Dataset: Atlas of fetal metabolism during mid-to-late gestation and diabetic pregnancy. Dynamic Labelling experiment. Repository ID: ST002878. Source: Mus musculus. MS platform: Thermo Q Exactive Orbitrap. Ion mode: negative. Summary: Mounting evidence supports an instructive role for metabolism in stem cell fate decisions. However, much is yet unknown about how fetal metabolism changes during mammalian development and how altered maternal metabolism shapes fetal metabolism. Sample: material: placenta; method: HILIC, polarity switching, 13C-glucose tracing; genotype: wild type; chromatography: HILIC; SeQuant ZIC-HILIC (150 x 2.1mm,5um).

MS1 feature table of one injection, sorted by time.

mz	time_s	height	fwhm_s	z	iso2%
152.0007	465	8.2e4	16	-	-
425.1353	465	8.2e4	22	-	-
313.0030	465	7.3e4	89	-	-
302.0982	465	7.2e4	13	-	-
405.0642	465	6.6e4	13	-	-
250.0187	465	6.3e4	13	-	-
184.0003	465	6.1e4	28	-	-
315.0402	465	5.2e4	35	-	-
295.0923	465	5.1e4	19	-	-
468.0094	465	5.0e4	22	-	-
318.0213	465	4.6e4	22	-	-
293.0418	465	4.3e4	16	-	-
421.1564	465	3.9e4	19	-	-
395.9980	465	3.7e4	16	-	-
323.1086	465	3.2e4	54	-	-
163.0601	465	2.4e4	60	-	-
147.0416	469	1.6e5	13	-	-
337.0617	469	1.4e5	13	-	-
506.0425	469	1.4e5	25	-	-
308.0979	469	1.1e5	13	-	-
561.1295	469	1.0e5	16	-	-
357.1324	469	1.0e5	16	-	-
105.0647	469	9.8e4	13	-	-
469.0877	469	9.8e4	22	-	-
281.9833	469	9.6e4	10	-	-
488.1604	469	9.5e4	16	1	-
257.0769	469	8.3e4	22	-	-
455.0936	469	7.7e4	16	-	-
332.0782	469	7.5e4	13	-	-
491.1279	469	6.7e4	13	-	-
547.1334	469	6.6e4	16	-	-
327.9960	469	5.6e4	19	-	-
150.0329	469	5.5e4	13	-	-
410.0143	469	5.1e4	22	-	-
117.0371	469	4.7e4	25	-	-
200.0552	469	4.5e4	35	-	-
618.1523	469	4.5e4	19	-	-
214.0576	469	4.4e4	22	-	-
505.0467	469	4.3e4	19	-	-
461.1143	469	4.3e4	13	-	-
207.0604	469	4.2e4	16	-	-
225.0980	469	4.2e4	19	-	-
268.0123	469	4.1e4	31	-	-
100.0390	469	4.1e4	53	-	-
381.0835	469	3.8e4	13	-	-
250.0924	469	3.7e4	16	-	-
147.0751	469	3.4e4	25	-	-
312.0066	469	2.7e4	44	-	-
96.9834	469	2.5e4	509	-	-
247.0925	472	2.0e5	25	-	-
453.0999	472	1.7e5	13	-	-
348.0219	472	1.4e5	13	-	-
372.9692	472	1.1e5	31	-	-
322.0719	472	1.1e5	25	-	-
390.9801	472	9.7e4	31	-	-
244.9586	472	9.3e4	16	-	-
304.1140	472	8.7e4	28	-	-
326.9057	472	7.7e4	19	-	-
524.1039	472	6.4e4	25	-	-
523.0948	472	5.4e4	16	-	-
302.0014	472	5.2e4	13	-	-
152.9942	472	4.8e4	31	-	-
329.0291	472	4.5e4	13	-	-
217.0149	472	3.1e4	63	-	-
389.9836	472	2.7e4	25	-	-
371.9731	472	2.7e4	44	-	-
169.1220	472	2.1e4	60	-	-
218.0295	472	2.1e4	44	-	-
294.9923	475	9.1e4	57	-	-
556.1625	475	7.8e4	19	-	-
116.0451	475	6.8e4	13	-	-
140.0105	475	6.6e4	19	-	-
451.0850	475	5.2e4	19	-	-
533.1338	475	4.8e4	25	-	-
130.9971	475	2.8e4	38	-	-
293.9964	475	2.5e4	22	-	-
215.0453	475	2.2e4	44	-	-
397.1133	478	1.5e5	13	-	-
213.0157	478	7.0e4	25	-	-
410.0972	478	5.3e4	34	-	-
329.0590	481	1.4e5	9	-	-
169.0605	481	1.3e5	16	-	-
315.0947	481	1.2e5	22	1	-
289.0557	481	1.1e5	25	-	-
186.0498	481	9.0e4	25	-	-
329.1107	481	9.0e4	16	-	-
474.1447	481	8.5e4	25	1	-
185.0555	481	8.3e4	34	-	-
142.0496	481	7.9e4	35	-	-
175.0365	481	7.6e4	22	-	-
423.0282	481	7.4e4	28	-	-
343.1160	481	6.2e4	9	-	-
201.0503	481	6.2e4	19	-	-
177.0499	481	6.1e4	22	-	-
133.0258	481	5.7e4	25	-	-
203.0483	481	5.6e4	16	-	-
157.0603	481	5.4e4	44	-	-
304.0746	481	4.8e4	13	-	-
236.0028	481	4.4e4	9	-	-
409.0416	481	4.3e4	19	-	-
216.0606	481	3.9e4	22	-	-
284.0379	481	3.8e4	22	-	-
391.0313	481	3.8e4	16	-	-
229.0278	481	3.7e4	28	-	-
195.0052	481	3.1e4	19	-	-
427.0522	481	3.0e4	19	-	-
112.0107	481	2.6e4	34	-	-
132.8664	481	2.4e4	31	-	-
383.1181	481	2.2e4	25	-	-
187.0963	481	1.9e4	452	-	-
167.0642	481	1.5e4	19	-	-
294.0503	484	1.7e5	22	-	-
335.1281	484	1.4e5	22	-	-
195.0400	484	1.4e5	16	-	-
260.0225	484	1.2e5	16	-	-
266.0039	484	1.0e5	16	-	-
213.0505	484	9.7e4	28	-	-
139.0499	484	9.2e4	28	-	-
353.0584	484	8.6e4	25	-	-
382.0993	484	7.1e4	19	-	-
351.0926	484	7.0e4	19	-	-
216.1342	484	6.0e4	19	-	-
526.1507	484	5.2e4	22	-	-
283.1039	484	4.9e4	22	-	-
125.0706	484	4.7e4	35	-	-
301.9648	484	4.3e4	28	-	-
198.0499	484	3.3e4	22	-	-
97.0281	484	2.6e4	28	-	-
96.9915	484	2.5e4	19	-	-
269.0206	484	2.3e4	15	-	-
118.0122	484	2.0e4	16	-	-
439.0653	484	1.6e4	19	-	-
84.0077	484	1.5e4	31	-	-
209.0114	487	1.3e5	15	-	-
221.0655	487	6.3e4	28	-	-
608.1684	487	3.3e4	16	-	-
456.1025	487	3.1e4	12	-	-
78.9654	487	2.5e4	92	-	-
150.0384	487	2.5e4	41	-	-
187.0597	487	1.6e4	19	-	-
122.9838	491	1.9e5	31	-	-
217.0818	491	1.3e5	25	-	-
168.0417	491	1.2e5	25	-	-
152.0104	491	9.8e4	28	-	-
95.9604	491	7.4e4	25	-	-
148.0424	491	6.9e4	16	-	-
341.1075	491	5.7e4	53	-	-
280.0347	491	5.6e4	19	-	-
428.0555	491	4.6e4	28	-	-
132.0331	491	4.6e4	25	-	-
118.9501	491	3.6e4	22	-	-
305.0786	491	3.3e4	25	-	-
397.1282	491	3.1e4	16	-	-
349.1190	491	2.8e4	25	-	-
162.0216	491	2.8e4	19	-	-
162.0393	491	2.8e4	28	-	-
144.0287	491	2.5e4	25	-	-
98.9724	491	2.3e4	19	-	-
243.0476	491	2.3e4	25	-	-
154.0260	491	2.2e4	19	-	-
180.9506	491	2.2e4	19	-	-
136.9607	491	1.7e4	16	-	-
337.0771	494	1.7e5	16	-	-
480.1817	494	6.9e4	22	-	-
316.1138	494	5.8e4	22	-	-
196.0214	494	5.5e4	22	-	-
169.9848	494	5.0e4	22	-	-
520.1419	494	4.2e4	13	-	-
303.0226	494	3.4e4	19	-	-
306.0491	494	3.3e4	22	-	-
144.1096	494	1.6e4	35	-	-
99.9243	494	1.4e4	16	-	-
193.0268	497	1.5e5	29	-	-
194.0034	497	4.6e4	16	-	-
150.9931	497	4.3e4	26	-	-
84.0441	497	4.1e4	29	-	-
146.0266	497	3.8e4	35	-	-
268.0852	497	3.7e4	19	-	-
346.0382	497	3.5e4	22	-	-
348.1399	497	3.5e4	16	-	-
269.0882	497	2.5e4	22	-	-
94.9761	497	1.7e4	44	-	-
326.1094	497	1.4e4	13	-	-
296.0370	500	1.4e5	22	-	-
122.0233	500	8.3e4	22	-	-
166.0132	500	6.4e4	22	-	-
426.1603	500	6.2e4	22	-	-
211.9986	500	3.0e4	26	-	-
580.0442	500	2.7e4	16	-	-
154.9584	500	2.4e4	51	-	-
103.9975	500	1.8e4	29	-	-
172.9566	503	1.6e5	38	-	-
416.0252	503	1.5e5	19	-	-
670.1640	503	1.5e5	16	1	-
203.0661	503	1.5e5	19	-	-
116.9271	503	1.3e5	36	-	-
211.0001	503	1.2e5	29	-	-
154.9459	503	1.2e5	38	-	-
975.2051	503	7.8e4	13	-	-
295.0189	503	7.0e4	10	-	-
